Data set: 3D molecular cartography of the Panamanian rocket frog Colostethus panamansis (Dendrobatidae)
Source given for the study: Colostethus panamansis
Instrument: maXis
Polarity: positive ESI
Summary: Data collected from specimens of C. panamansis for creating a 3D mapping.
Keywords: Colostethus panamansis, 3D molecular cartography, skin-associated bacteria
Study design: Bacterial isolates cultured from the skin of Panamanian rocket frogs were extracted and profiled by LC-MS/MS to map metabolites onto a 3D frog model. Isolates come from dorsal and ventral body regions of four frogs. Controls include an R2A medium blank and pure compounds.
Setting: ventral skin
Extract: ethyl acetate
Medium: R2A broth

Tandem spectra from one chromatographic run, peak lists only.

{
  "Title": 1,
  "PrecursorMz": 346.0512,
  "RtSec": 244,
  "x": [110.0356, 110.0738, 114.0401, 115.0459, 120.0764, 130.0997, 135.0295, 149.0691, 152.0291, 152.0553, 153.0457, 155.0413, 163.1209, 166.0891, 169.0959, 173.1235, 187.1084, 188.0912, 243.1354, 250.9103, 255.1531, 268.1456],
  "y": [479, 447, 423, 423, 459, 411, 1681, 419, 680, 10000, 1981, 617, 431, 514, 826, 471, 838, 447, 411, 415, 562, 423]
}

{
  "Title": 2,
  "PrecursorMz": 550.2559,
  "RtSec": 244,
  "x": [125.0717, 207.1060, 209.1268, 226.1612, 238.1534, 292.1610, 304.1638, 334.1780, 358.1708, 360.1667, 412.1972, 426.2341, 436.2038, 454.2232, 478.2259, 496.2306, 496.2847, 497.2324, 514.2405, 515.2405, 516.2422, 532.2536],
  "y": [1422, 1068, 5781, 1075, 1367, 2028, 3008, 1904, 891, 1034, 1238, 878, 1531, 1143, 1857, 4155, 1109, 1027, 10000, 3743, 1333, 3503]
}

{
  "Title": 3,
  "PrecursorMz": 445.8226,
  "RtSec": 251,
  "x": [102.0551, 110.0726, 152.0573, 173.1192, 187.1117, 234.9094, 247.8792, 249.8717, 250.8776, 259.1211, 262.1524, 266.8961, 267.8851, 268.8873, 270.9288, 285.8918, 296.1372, 327.6903, 347.8470, 350.8966, 365.8593, 399.1589],
  "y": [598, 733, 7061, 598, 611, 617, 1119, 3074, 1016, 611, 720, 765, 6040, 1537, 798, 10000, 643, 714, 862, 611, 2238, 733]
}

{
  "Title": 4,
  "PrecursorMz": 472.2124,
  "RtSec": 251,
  "x": [102.0590, 111.0465, 136.0754, 141.0668, 148.0553, 157.0662, 187.1094, 209.0905, 225.1241, 227.0726, 229.1219, 302.1366, 308.1390, 316.1989, 318.1636, 328.2052, 343.1659, 357.1989, 371.4313, 380.9799, 436.1591, 472.2098],
  "y": [771, 1035, 837, 786, 1527, 756, 1307, 918, 778, 771, 712, 720, 800, 712, 786, 844, 1461, 749, 705, 962, 771, 10000]
}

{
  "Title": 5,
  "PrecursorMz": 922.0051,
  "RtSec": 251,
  "x": [240.9151, 350.8958, 387.1928, 416.8652, 430.8632, 436.1941, 436.8196, 448.8760, 518.7844, 531.9788, 532.2233, 556.3173, 576.7552, 580.7782, 621.3039, 678.3445, 684.6207, 784.3497, 789.9982, 790.0329, 803.4385, 922.0075],
  "y": [613, 1666, 331, 561, 2295, 327, 403, 508, 320, 323, 297, 357, 410, 323, 327, 342, 312, 316, 388, 316, 323, 10000]
}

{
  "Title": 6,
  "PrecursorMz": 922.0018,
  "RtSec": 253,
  "x": [136.9418, 218.9422, 234.9209, 332.8916, 334.6561, 350.9048, 355.1270, 428.1736, 430.8595, 432.8524, 482.7361, 495.9278, 525.7490, 528.8428, 529.7169, 566.2332, 592.2545, 619.7719, 629.1223, 630.2990, 789.9788, 922.0057],
  "y": [613, 677, 1067, 717, 721, 1947, 489, 484, 4690, 820, 489, 494, 519, 1501, 533, 642, 974, 539, 415, 464, 524, 10000]
}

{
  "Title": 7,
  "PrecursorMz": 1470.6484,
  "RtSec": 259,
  "x": [98.9839, 196.9610, 294.9370, 392.9133, 490.8926, 588.8647, 590.8623, 686.8456, 784.8203, 882.8011, 980.7719, 1078.7471],
  "y": [748, 10000, 9854, 9204, 8745, 7417, 643, 3188, 1489, 1334, 633, 679]
}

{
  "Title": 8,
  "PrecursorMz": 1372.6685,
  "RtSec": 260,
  "x": [98.9808, 196.9604, 294.9359, 392.9151, 394.9352, 490.8943, 588.8682, 686.8513, 784.8173, 980.7557, 980.7921],
  "y": [700, 4861, 8276, 10000, 490, 5889, 5298, 2258, 1682, 406, 403]
}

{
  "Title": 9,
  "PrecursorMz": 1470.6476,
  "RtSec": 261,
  "x": [98.9844, 196.9601, 294.9370, 392.9140, 394.9147, 490.8916, 492.9071, 588.8685, 686.8423, 784.8208, 882.8006, 980.7946],
  "y": [568, 7734, 10000, 7866, 982, 6997, 786, 5840, 2793, 2351, 767, 793]
}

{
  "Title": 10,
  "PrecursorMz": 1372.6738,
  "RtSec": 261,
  "x": [196.9607, 294.9381, 392.9143, 394.9123, 490.8898, 588.8691, 686.8439, 784.8187, 882.7852],
  "y": [5474, 7461, 10000, 563, 7642, 5088, 1705, 703, 594]
}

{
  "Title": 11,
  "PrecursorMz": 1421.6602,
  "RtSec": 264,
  "x": [98.9837, 196.9608, 245.0755, 294.9384, 392.9136, 441.0362, 490.8891, 588.8643, 686.7552, 686.8476, 784.8204, 882.8013, 886.9130, 980.7733, 1078.7511, 1176.7266],
  "y": [1450, 10000, 1230, 6865, 7637, 665, 3733, 3857, 439, 3755, 2581, 1265, 408, 1083, 518, 840]
}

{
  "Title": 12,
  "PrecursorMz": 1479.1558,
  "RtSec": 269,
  "x": [196.9614, 294.9413, 295.0326, 381.0486, 392.9160, 414.8905, 490.8901, 507.9292, 588.8779, 605.8984, 610.8411, 686.8429, 694.2151, 703.8644, 784.8004, 801.8362, 801.8765, 882.8016, 899.8337, 904.7924, 1078.7352, 1095.7452],
  "y": [10000, 6421, 715, 768, 5156, 1537, 4329, 1423, 2812, 748, 701, 1605, 701, 776, 876, 627, 634, 1403, 897, 917, 958, 964]
}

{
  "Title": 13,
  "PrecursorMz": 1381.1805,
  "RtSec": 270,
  "x": [196.9620, 216.9724, 218.9465, 294.9372, 392.9112, 409.9391, 454.7202, 490.8885, 498.8927, 501.6637, 503.2443, 503.2941, 507.9109, 588.8671, 595.2036, 605.8807, 686.8409, 703.8843, 705.8846, 792.8148, 801.8729, 997.8203],
  "y": [10000, 772, 1271, 8110, 4343, 2148, 812, 2148, 1143, 732, 724, 861, 1481, 2695, 789, 748, 997, 1006, 958, 756, 797, 1158]
}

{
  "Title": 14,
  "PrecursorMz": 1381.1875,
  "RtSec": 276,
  "x": [105.9312, 196.9601, 294.9362, 311.9632, 392.9168, 414.8800, 490.8989, 507.9274, 588.8658, 610.8530, 686.8495, 693.5790, 694.8295, 698.1494, 702.2283, 703.8685, 784.8391, 801.8834, 806.7729, 886.2229, 899.8177, 1274.6686],
  "y": [670, 10000, 6055, 725, 1179, 797, 1976, 1235, 2151, 1466, 2335, 709, 741, 733, 670, 717, 1785, 1195, 685, 677, 1442, 773]
}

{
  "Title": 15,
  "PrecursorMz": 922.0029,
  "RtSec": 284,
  "x": [142.9478, 240.9253, 332.8790, 334.8836, 337.6516, 338.9008, 350.8935, 404.1847, 426.2052, 430.8600, 432.2315, 433.9601, 445.8225, 492.7856, 507.1976, 528.8483, 529.7292, 561.2642, 597.8062, 657.6228, 689.3712, 922.0122],
  "y": [490, 568, 1865, 583, 592, 773, 3152, 421, 426, 3955, 431, 455, 460, 529, 470, 485, 519, 416, 416, 558, 435, 10000]
}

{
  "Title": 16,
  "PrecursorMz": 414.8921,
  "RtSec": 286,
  "x": [120.9655, 138.9793, 149.0607, 218.9451, 244.1316, 256.1285, 256.9477, 286.1431, 336.9052],
  "y": [10000, 508, 403, 1708, 474, 416, 508, 465, 1000]
}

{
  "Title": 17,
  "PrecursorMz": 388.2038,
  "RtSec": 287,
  "x": [125.0702, 146.0486, 155.0379, 179.1173, 180.1213, 181.1315, 183.0271, 191.1157, 207.1133, 209.1261, 210.1291, 210.1657, 211.0216, 226.1574, 238.1562, 239.1570, 304.1668, 305.1627, 334.1772, 335.1812, 352.1935, 370.2025],
  "y": [866, 652, 729, 10000, 1365, 930, 1450, 657, 2712, 6670, 1476, 623, 879, 828, 4214, 1241, 6538, 1643, 2286, 644, 725, 870]
}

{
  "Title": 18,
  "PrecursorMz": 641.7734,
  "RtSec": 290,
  "x": [247.8752, 249.8763, 266.8983, 267.8778, 268.8951, 285.8898, 286.9010, 288.9108, 319.0499, 345.8524, 347.8106, 347.8471, 348.8556, 350.8622, 363.8594, 365.8607, 367.8543, 368.8626, 422.6847, 445.8296, 446.2079, 614.6112],
  "y": [671, 1453, 591, 2024, 776, 3281, 611, 812, 636, 1433, 611, 5796, 2064, 997, 721, 10000, 606, 1187, 546, 2896, 646, 576]
}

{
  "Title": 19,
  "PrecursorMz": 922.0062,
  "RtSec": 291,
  "x": [213.9396, 235.9545, 332.8848, 338.9050, 341.0867, 342.0466, 350.8970, 365.8710, 430.8527, 431.9052, 435.6930, 445.8320, 459.7055, 470.6911, 472.8296, 526.2731, 529.7616, 530.1854, 530.8461, 543.8140, 577.1454, 922.0081],
  "y": [639, 538, 1129, 490, 554, 506, 1299, 655, 3462, 612, 682, 1858, 495, 479, 490, 591, 570, 511, 858, 527, 474, 10000]
}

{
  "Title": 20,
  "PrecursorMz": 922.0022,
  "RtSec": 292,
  "x": [196.9616, 234.9050, 241.0547, 288.1696, 296.1006, 333.1710, 338.9191, 350.8927, 430.8651, 445.8300, 458.1953, 471.7102, 524.9243, 534.6946, 569.7460, 578.1891, 598.6548, 625.2582, 628.2164, 696.5680, 724.7860, 922.0072],
  "y": [508, 672, 442, 550, 550, 602, 404, 1208, 2040, 1893, 465, 479, 376, 414, 456, 428, 484, 390, 376, 498, 381, 10000]
}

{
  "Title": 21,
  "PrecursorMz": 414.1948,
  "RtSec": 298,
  "x": [113.0711, 116.0753, 120.9664, 130.0541, 137.1052, 143.0826, 155.0797, 169.0971, 171.0742, 187.1013, 189.0829, 190.9625, 226.1156, 244.1311, 268.1300, 300.8761, 301.1374, 311.1753, 318.8977, 336.9077, 339.1513, 414.1957],
  "y": [804, 1082, 10000, 848, 1213, 1930, 2427, 2588, 2142, 1002, 1783, 1404, 1571, 7354, 1389, 1287, 855, 914, 1089, 2273, 870, 1622]
}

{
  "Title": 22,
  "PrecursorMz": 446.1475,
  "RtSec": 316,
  "x": [123.1192, 149.0645, 152.0565, 153.0581, 164.0533, 173.0871, 176.0607, 187.1078, 194.0637, 195.0717, 216.1185, 224.0603, 245.1025, 273.1806, 278.0898, 286.9843, 296.0971, 314.1107, 315.1195, 346.7857, 415.2146, 438.2235],
  "y": [555, 467, 10000, 719, 723, 528, 837, 719, 2134, 864, 551, 535, 792, 470, 562, 451, 822, 5635, 665, 535, 478, 501]
}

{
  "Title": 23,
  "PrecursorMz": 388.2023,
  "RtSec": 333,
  "x": [136.0591, 151.0910, 168.0973, 179.1181, 180.1195, 181.0589, 181.1331, 182.0414, 207.1105, 208.1202, 209.1275, 214.9663, 225.0225, 226.1499, 234.1398, 276.1637, 304.1661, 305.1589, 316.1615, 317.1647, 334.1762, 369.9995],
  "y": [518, 533, 575, 7593, 994, 513, 813, 575, 2947, 880, 3708, 518, 523, 1108, 533, 513, 10000, 1906, 813, 844, 1414, 642]
}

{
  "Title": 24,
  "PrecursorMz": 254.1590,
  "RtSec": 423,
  "x": [125.0702, 167.1178, 194.1303, 195.1128, 196.1166, 254.1615],
  "y": [1048, 2272, 444, 10000, 1653, 1774]
}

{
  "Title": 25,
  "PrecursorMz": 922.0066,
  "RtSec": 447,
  "x": [107.0813, 136.0614, 143.1176, 172.0583, 344.1708, 349.0879, 358.0218, 379.1349, 430.0677, 445.2031, 459.1215, 460.0952, 474.5253, 481.9033, 503.7470, 550.2476, 574.8962, 602.8393, 644.8907, 722.2513, 773.0988, 922.0074],
  "y": [705, 1331, 756, 720, 532, 626, 561, 640, 568, 648, 942, 583, 568, 662, 604, 648, 626, 554, 547, 525, 1194, 10000]
}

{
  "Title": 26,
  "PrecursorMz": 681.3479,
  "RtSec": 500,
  "x": [127.0873, 155.0810, 187.1046, 189.0879, 226.1160, 244.1267, 268.1267, 286.1400, 301.1474, 318.1356, 325.1485, 339.1676, 414.1979, 415.2067, 438.2273, 440.1739, 511.2477, 512.2513, 513.2596, 568.2734, 569.2712, 681.3574],
  "y": [695, 1046, 552, 721, 634, 2207, 1343, 900, 663, 571, 581, 474, 2515, 581, 585, 482, 10000, 2769, 617, 1451, 466, 3076]
}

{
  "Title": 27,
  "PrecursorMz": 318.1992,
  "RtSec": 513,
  "x": [110.0686, 114.0914, 120.0801, 127.0862, 129.1035, 140.1042, 141.1024, 143.1152, 155.0784, 158.0943, 159.1112, 160.1140, 170.0690, 173.1281, 174.1324, 183.1120, 183.1487, 187.1079, 197.0725, 201.1246, 244.1268, 263.1378],
  "y": [773, 1895, 1514, 2343, 704, 474, 726, 760, 687, 406, 10000, 824, 450, 1814, 765, 403, 526, 560, 425, 724, 584, 1492]
}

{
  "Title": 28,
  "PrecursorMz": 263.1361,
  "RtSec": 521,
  "x": [95.0594, 103.0539, 116.0683, 117.0796, 120.0805, 121.0789, 130.0631, 139.0448, 147.0974, 157.0790, 158.0589, 167.0818, 175.0860, 195.0738, 197.1263, 203.0830, 204.0838, 213.0866, 217.0811, 219.0875, 245.0804, 261.0841],
  "y": [522, 1245, 1833, 434, 10000, 490, 1195, 577, 653, 1204, 478, 4495, 3455, 1854, 1058, 2070, 560, 571, 428, 458, 522, 1155]
}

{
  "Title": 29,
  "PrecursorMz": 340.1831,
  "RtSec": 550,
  "x": [132.1040, 136.0694, 181.0961, 182.0981, 183.1483, 209.0906, 210.0968, 229.1550],
  "y": [620, 453, 10000, 1619, 657, 3633, 657, 1549]
}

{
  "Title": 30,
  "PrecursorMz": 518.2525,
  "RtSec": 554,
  "x": [112.0766, 158.0989, 183.1524, 192.0725, 211.1454, 214.1082, 225.1544, 229.1617, 241.0826, 245.1275, 246.1349, 261.0911, 263.1355, 306.1042, 307.1123, 350.2059, 373.1853, 400.2081, 419.1895, 420.1952, 484.2325, 518.2587],
  "y": [1460, 562, 574, 639, 683, 851, 662, 551, 754, 4087, 721, 559, 648, 5781, 695, 618, 1428, 583, 10000, 2281, 1019, 9585]
}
